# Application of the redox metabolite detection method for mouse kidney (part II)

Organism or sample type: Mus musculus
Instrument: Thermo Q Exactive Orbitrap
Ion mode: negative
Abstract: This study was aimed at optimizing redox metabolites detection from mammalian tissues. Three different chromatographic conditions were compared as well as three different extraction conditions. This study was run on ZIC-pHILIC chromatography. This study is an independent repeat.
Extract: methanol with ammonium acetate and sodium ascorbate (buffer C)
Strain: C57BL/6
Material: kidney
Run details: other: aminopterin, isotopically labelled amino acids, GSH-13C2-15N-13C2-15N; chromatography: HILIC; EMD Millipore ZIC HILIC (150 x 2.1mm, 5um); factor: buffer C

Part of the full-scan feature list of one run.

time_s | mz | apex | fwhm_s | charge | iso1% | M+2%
233 | 152.035 | 7.6e4 | 15 | - | - | -
233 | 342.567 | 6.9e4 | 12 | 2 | 36 | -
235 | 125.900 | 9.9e4 | 12 | - | - | -
235 | 109.041 | 7.2e4 | 39 | - | - | -
235 | 276.932 | 7.1e4 | 6 | - | - | -
235 | 278.115 | 6.7e4 | 24 | - | - | -
235 | 223.134 | 6.1e4 | 21 | - | - | -
236 | 187.098 | 1.1e5 | 33 | - | - | -
236 | 159.066 | 9.7e4 | 10 | - | - | -
236 | 111.045 | 6.6e4 | 92 | - | - | -
238 | 283.024 | 7.0e4 | 16 | - | - | -
238 | 132.012 | 6.2e5 | 7 | - | - | -
238 | 413.084 | 2.5e5 | 25 | - | - | -
238 | 124.040 | 1.2e5 | 25 | - | - | -
238 | 148.906 | 1.1e5 | 10 | - | - | -
238 | 186.023 | 1.0e5 | 33 | - | - | -
238 | 247.034 | 8.9e4 | 17 | - | - | -
238 | 208.986 | 6.2e4 | 28 | - | - | -
239 | 217.119 | 3.8e5 | 40 | - | - | -
239 | 137.941 | 1.8e5 | 189 | - | - | -
239 | 222.024 | 1.2e5 | 3 | - | - | -
239 | 232.998 | 9.8e4 | 21 | - | - | -
239 | 112.017 | 8.7e4 | 15 | - | - | -
239 | 206.950 | 7.7e4 | 49 | - | - | -
239 | 728.156 | 7.3e4 | 43 | - | - | -
239 | 230.013 | 7.0e4 | 3 | - | - | -
239 | 220.936 | 6.6e4 | 6 | - | - | -
239 | 111.016 | 6.5e4 | 10 | - | - | -
241 | 96.977 | 3.7e5 | 24 | - | - | -
241 | 114.936 | 2.3e5 | 82 | - | - | -
241 | 104.043 | 9.2e4 | 22 | - | - | -
241 | 187.061 | 7.2e4 | 94 | - | - | -
241 | 199.134 | 6.6e4 | 36 | - | - | -
242 | 103.004 | 3.2e5 | 21 | - | - | -
242 | 146.908 | 2.7e5 | 21 | - | - | -
242 | 258.146 | 2.6e5 | 33 | - | - | -
242 | 154.999 | 1.6e5 | 16 | - | - | -
242 | 140.978 | 1.5e5 | 128 | - | - | -
242 | 281.078 | 1.1e5 | 20 | 1 | 24 | -
242 | 232.925 | 1.0e5 | 3 | - | - | -
